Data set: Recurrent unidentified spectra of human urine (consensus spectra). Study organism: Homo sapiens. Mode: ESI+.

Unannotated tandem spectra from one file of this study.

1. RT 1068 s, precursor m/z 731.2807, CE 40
strong (>30%): 227.0957 245.1063 269.1063 281.1064 297.1012 325.0962 385.1173 403.1279
medium (5-30%): 152.9862 170.9967 189.0073 209.0851 255.0907 279.0908 283.1220 305.1063 309.1012 315.1118 339.1119 343.1069 349.0963 367.1068

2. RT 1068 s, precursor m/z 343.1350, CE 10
strong (>30%): 343.1352
medium (5-30%): 327.2012
weak (<5%): 167.1063

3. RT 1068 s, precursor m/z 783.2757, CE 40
strong (>30%): 303.0908
medium (5-30%): 233.0853 235.1010 275.0959 279.0908 297.1014 321.1014 377.0913

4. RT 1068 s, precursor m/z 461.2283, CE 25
strong (>30%): 201.0542 461.2280
medium (5-30%): 202.0577 303.0860 402.1544
weak (<5%): 60.0803 144.1015

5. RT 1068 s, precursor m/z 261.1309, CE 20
strong (>30%): 261.1311

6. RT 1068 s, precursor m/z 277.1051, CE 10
strong (>30%): 277.1060
weak (<5%): 178.2276 197.0809 231.1388 233.0699 249.0704 254.9132 259.1337 259.1696

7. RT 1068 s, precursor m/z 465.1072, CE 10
strong (>30%): 465.1073
weak (<5%): 289.1066 349.1329 405.0883

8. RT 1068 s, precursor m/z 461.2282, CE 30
strong (>30%): 201.0542
medium (5-30%): 202.0575 461.2278
weak (<5%): 60.0803 144.1015

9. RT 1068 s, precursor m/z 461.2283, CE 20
strong (>30%): 201.0543 461.2280
medium (5-30%): 303.0863 402.1546
weak (<5%): 60.0803 100.0752 162.1121 202.0575 202.1071 318.1334 401.1122

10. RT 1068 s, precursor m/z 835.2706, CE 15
strong (>30%): 377.0913 437.1123 483.2058
medium (5-30%): 333.1013 349.0965 419.1016

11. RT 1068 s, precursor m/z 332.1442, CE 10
strong (>30%): 332.1441
medium (5-30%): 315.1955
weak (<5%): 269.1894 273.1096 290.9225 292.0114 292.0488 309.0244 310.0596

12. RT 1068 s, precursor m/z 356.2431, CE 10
strong (>30%): 356.2431
weak (<5%): 355.2298 355.2839 356.3523

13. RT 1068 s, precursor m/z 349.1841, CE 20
strong (>30%): 229.0865 251.0230 332.1941
medium (5-30%): 90.9767 145.1011 150.9783 178.2259 213.1024 215.0530 220.9357 231.8795 233.0122 269.0341 274.0384 304.1006 306.1075 309.1013 327.1111

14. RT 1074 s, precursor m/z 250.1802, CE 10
strong (>30%): 250.1790
medium (5-30%): 58.0649 208.1042 209.0838 222.0277 226.9181 227.0215 227.0955
weak (<5%): 52.0502 58.9945 107.8751 119.1569 189.9710 207.9809 208.9554 208.9942 223.2789 226.9537 235.0155 240.9944 245.1050

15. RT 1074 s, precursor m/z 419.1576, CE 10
strong (>30%): 419.1576
weak (<5%): 71.0849 85.1007 149.0228 178.2272 207.1013 208.1040 225.1118 243.0623

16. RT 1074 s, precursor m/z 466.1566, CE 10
strong (>30%): 443.1409 461.1515
medium (5-30%): 425.1332 466.1635
weak (<5%): 206.1614 290.1071 378.0612

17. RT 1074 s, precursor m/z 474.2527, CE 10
strong (>30%): 396.1371 456.2417
medium (5-30%): 433.0807

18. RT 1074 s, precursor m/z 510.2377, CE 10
strong (>30%): 510.2373
medium (5-30%): 334.2056 469.0647 470.0631
weak (<5%): 55.0365 93.0243 96.8966 135.8266 178.2271 203.8215 215.8853 220.8384 317.1779 340.1726 351.6657 366.6634 391.0723 451.0928 463.4538 487.0748

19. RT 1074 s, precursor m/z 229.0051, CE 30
strong (>30%): 158.9881
medium (5-30%): 56.9649 81.0699 140.9776 168.9722 182.9993 183.1170 186.9830 201.0099 224.0355

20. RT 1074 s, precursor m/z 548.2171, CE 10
strong (>30%): 548.2170
medium (5-30%): 427.1963
weak (<5%): 118.1135 124.9160 151.1390 168.8029 170.2213 174.9007 177.0171 233.1540 296.1700 371.9713 372.0669 421.4374 488.0582 502.1804 502.4333 507.0269 535.4661

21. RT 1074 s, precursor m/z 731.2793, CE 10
strong (>30%): 731.2789
medium (5-30%): 59.9704 162.9618 202.1401 230.0224 230.8353 271.7802 322.1717 362.7010 474.5523 486.5901 514.5464 555.2471 561.1499 685.1916 727.1249
weak (<5%): 167.9516 257.2522 550.7690

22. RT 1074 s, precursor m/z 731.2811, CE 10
strong (>30%): 731.2803
medium (5-30%): 555.2489 561.1503
weak (<5%): 59.9569 71.9176 94.9881 114.9046 210.9789 214.2655 225.2033 349.3106 359.7661 385.1488 403.0902 453.9760 482.0782 489.1529 520.7884 650.6323 729.6428

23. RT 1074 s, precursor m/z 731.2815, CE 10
strong (>30%): 731.2820
medium (5-30%): 179.1456 194.9124 211.1225 248.2215 330.2058 403.0909 487.9050 555.2495 561.1523 562.0048 595.1137 644.5883 666.3817
weak (<5%): 583.7401

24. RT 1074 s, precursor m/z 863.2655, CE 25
strong (>30%): 465.1073
medium (5-30%): 245.1153 267.0971 377.0910 511.2046
weak (<5%): 307.0853

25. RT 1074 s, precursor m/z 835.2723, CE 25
strong (>30%): 465.1955 483.2061
medium (5-30%): 261.0806 279.0909 347.0822 357.1011 377.0915
weak (<5%): 169.9431 245.1147 267.0985 269.7829 305.1977 646.1746 652.3106 744.2440 811.7617

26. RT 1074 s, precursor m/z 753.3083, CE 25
strong (>30%): 577.2764
medium (5-30%): 379.1286
weak (<5%): 425.1097 452.1931

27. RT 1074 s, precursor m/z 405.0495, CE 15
strong (>30%): 228.1959 229.1992 260.9919 405.0503
medium (5-30%): 186.9918 210.1854 211.1886 214.9863 217.0025 229.0482 229.0885 232.9965 247.0630 251.0077 279.0028 289.0786 317.0333 361.0965 363.1086 377.0543 395.0665
weak (<5%): 359.0450

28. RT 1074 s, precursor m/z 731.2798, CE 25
strong (>30%): 385.1170 403.1275
medium (5-30%): 178.2275 391.1350 421.1366 445.8049 459.1160 471.1161 555.2485
weak (<5%): 214.2619 269.1057 323.3414 347.9672 441.1063 464.0205 528.8606 561.7871

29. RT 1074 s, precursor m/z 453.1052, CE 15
strong (>30%): 453.1045
medium (5-30%): 277.1413 425.1100
weak (<5%): 52.9812 69.0182 117.0802 197.1074 198.0860 229.1984 245.1219 272.2623 273.7968 279.0198 394.1953 402.4722 407.0820 415.6974

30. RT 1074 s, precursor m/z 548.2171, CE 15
strong (>30%): 233.1540 427.1969 548.2170
medium (5-30%): 251.1645 372.1836 409.1850
weak (<5%): 65.0838 124.0243 208.0916 266.7376 304.2872 362.8909 371.9702 443.1416 453.4117 502.1801 507.0278 519.4728
